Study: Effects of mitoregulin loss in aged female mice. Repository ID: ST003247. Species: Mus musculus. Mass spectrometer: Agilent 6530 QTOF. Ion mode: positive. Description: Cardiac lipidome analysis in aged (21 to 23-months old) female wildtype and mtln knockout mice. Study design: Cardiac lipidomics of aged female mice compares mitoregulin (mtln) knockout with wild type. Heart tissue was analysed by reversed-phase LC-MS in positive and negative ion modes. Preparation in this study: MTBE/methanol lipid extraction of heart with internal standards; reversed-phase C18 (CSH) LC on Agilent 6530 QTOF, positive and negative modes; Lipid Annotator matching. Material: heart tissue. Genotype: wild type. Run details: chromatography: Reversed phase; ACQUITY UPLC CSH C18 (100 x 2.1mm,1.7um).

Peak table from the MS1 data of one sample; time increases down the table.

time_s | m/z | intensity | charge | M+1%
250 | 227.188 | 2.6e4 | - | -
250 | 221.174 | 2.5e4 | - | -
250 | 733.951 | 2.4e4 | 2 | 96
250 | 211.170 | 2.3e4 | - | -
250 | 459.416 | 2.1e4 | 1 | 29
250 | 208.169 | 1.9e4 | - | -
250 | 209.159 | 1.7e4 | - | -
250 | 198.185 | 1.7e4 | 1 | 18
250 | 270.242 | 1.7e4 | - | -
250 | 193.158 | 1.6e4 | - | -
250 | 777.654 | 1.5e4 | 1 | 46
250 | 266.171 | 1.3e4 | 1 | 15
250 | 175.148 | 1.2e4 | 1 | 13
250 | 489.637 | 1.1e4 | 3 | 95
250 | 362.303 | 1.1e4 | - | -
250 | 222.181 | 9.7e3 | 1 | 14
250 | 386.327 | 9.7e3 | 1 | 26
250 | 191.143 | 9.7e3 | - | -
250 | 181.158 | 7.3e3 | 1 | 15
250 | 220.167 | 7.3e3 | - | -
250 | 249.170 | 7.2e3 | - | -
250 | 445.395 | 6.9e3 | 1 | 26
250 | 584.452 | 6.1e3 | 1 | 36
250 | 340.321 | 5.4e3 | - | -
250 | 294.168 | 4.8e3 | - | -
250 | 109.101 | 4.4e3 | - | -
250 | 417.368 | 3.8e3 | 1 | 26
250 | 212.169 | 3.5e3 | - | -
250 | 444.376 | 2.9e3 | - | -
250 | 194.158 | 2.5e3 | - | -
250 | 642.863 | 2.5e3 | - | -
250 | 149.132 | 2.0e3 | - | -
250 | 113.107 | 1.9e3 | - | -
250 | 776.650 | 1.9e3 | - | -
250 | 111.082 | 1.8e3 | - | -
250 | 147.116 | 1.8e3 | - | -
250 | 240.151 | 1.8e3 | - | -
250 | 628.476 | 1.7e3 | - | -
250 | 121.103 | 1.6e3 | - | -
250 | 170.153 | 1.6e3 | - | -
